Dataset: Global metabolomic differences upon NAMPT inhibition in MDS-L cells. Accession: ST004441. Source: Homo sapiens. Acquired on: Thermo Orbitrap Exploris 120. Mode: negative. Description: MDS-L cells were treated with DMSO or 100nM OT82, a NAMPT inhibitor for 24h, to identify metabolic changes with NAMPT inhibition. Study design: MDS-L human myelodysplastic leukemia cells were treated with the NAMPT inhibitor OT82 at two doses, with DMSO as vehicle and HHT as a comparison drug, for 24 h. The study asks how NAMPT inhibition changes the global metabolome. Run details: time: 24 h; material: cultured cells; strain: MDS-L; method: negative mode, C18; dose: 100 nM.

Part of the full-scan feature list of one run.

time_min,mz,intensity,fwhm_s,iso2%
0.66,678.505,1.8e6,1,64
0.66,506.627,1.7e6,2,-
0.66,286.772,1.6e6,1,-
0.66,440.680,1.6e6,2,-
0.66,382.721,1.5e6,2,-
0.66,282.778,1.5e6,1,-
0.66,676.508,1.3e6,1,-
0.66,810.397,1.3e6,1,-
0.66,498.638,1.3e6,1,-
0.66,578.562,1.3e6,1,-
0.66,648.528,1.2e6,1,-
0.66,274.792,1.2e6,1,-
0.66,622.544,1.2e6,1,-
0.66,214.836,1.1e6,2,-
0.66,574.568,1.0e6,1,-
0.66,790.428,1.0e6,1,-
0.66,718.501,1.0e6,1,-
0.66,344.731,1.0e6,1,-
0.66,616.553,1.0e6,1,-
0.66,342.733,9.8e5,1,-
0.66,647.529,9.8e5,1,-
0.66,650.525,9.5e5,1,-
0.66,649.526,9.1e5,1,-
0.66,661.539,9.0e5,1,-
0.66,566.582,8.8e5,1,-
0.66,719.499,8.7e5,1,-
0.66,518.607,8.1e5,1,-
0.66,460.648,8.0e5,1,-
0.66,458.651,7.8e5,1,-
0.66,624.541,7.2e5,1,-
0.66,462.645,6.4e5,1,-
0.66,736.464,6.3e5,1,-
0.66,508.624,5.9e5,1,-
0.66,655.516,5.8e5,1,-
0.66,472.694,5.8e5,2,-
0.66,633.559,5.7e5,1,-
0.66,542.625,5.7e5,1,-
0.66,400.692,5.6e5,1,-
0.66,580.591,5.5e5,1,-
0.66,288.769,5.4e5,1,-
0.66,552.611,5.2e5,1,-
0.66,674.511,5.1e5,1,-
0.66,551.612,4.9e5,1,-
0.66,648.568,4.9e5,1,-
0.67,292.827,2.6e6,2,-
0.67,294.825,1.9e6,2,-
0.67,336.788,1.4e6,1,-
0.67,466.721,1.3e6,1,-
0.67,568.624,1.2e6,1,-
0.67,468.718,1.2e6,1,-
0.67,108.902,1.1e6,2,-
0.67,338.785,1.1e6,1,-
0.67,452.706,1.1e6,1,-
0.67,510.665,7.8e5,1,-
0.67,516.610,7.6e5,1,-
0.67,110.899,6.8e5,2,-
0.67,292.845,9.0e6,1,-
0.67,290.848,6.4e6,1,-
0.67,278.830,5.7e6,1,-
0.67,276.833,4.7e6,1,-
0.67,294.842,3.8e6,1,-
0.67,232.890,3.3e6,1,-
0.67,280.827,3.1e6,1,-
0.67,350.804,2.9e6,1,-
0.67,372.851,2.7e6,1,-
0.67,234.887,2.7e6,2,-
0.67,89.024,2.7e6,2,-
0.67,218.874,2.2e6,1,-
0.67,360.833,2.1e6,1,-
0.67,352.801,1.7e6,1,-
0.67,358.836,1.7e6,1,-
0.67,348.807,1.6e6,1,-
0.67,220.871,1.6e6,1,-
0.67,376.845,1.6e6,1,-
0.67,302.856,1.3e6,2,-
0.67,286.861,1.2e6,1,-
0.67,432.807,1.0e6,1,-
0.67,236.884,9.4e5,1,-
0.67,296.839,9.1e5,1,-
0.67,418.791,8.0e5,1,-
0.67,146.983,7.9e5,1,-
0.67,362.812,6.6e5,2,-
0.67,222.868,5.4e5,1,-
0.68,102.957,1.3e7,4,-
0.68,215.033,8.0e6,2,34
0.68,314.893,6.0e6,2,-
0.68,316.890,5.6e6,2,-
0.68,104.954,4.6e6,3,-
0.68,300.877,3.5e6,1,-
0.68,302.874,3.4e6,1,-
0.68,374.848,3.1e6,1,-
0.68,179.056,2.7e6,2,-
0.68,242.918,2.2e6,2,-
0.68,384.877,2.0e6,2,-
0.68,318.887,1.9e6,2,-
0.68,538.855,1.4e6,2,-
0.68,400.890,1.2e6,2,-
0.68,310.906,1.2e6,2,-
0.68,304.871,1.1e6,1,-
0.68,454.854,1.0e6,1,-
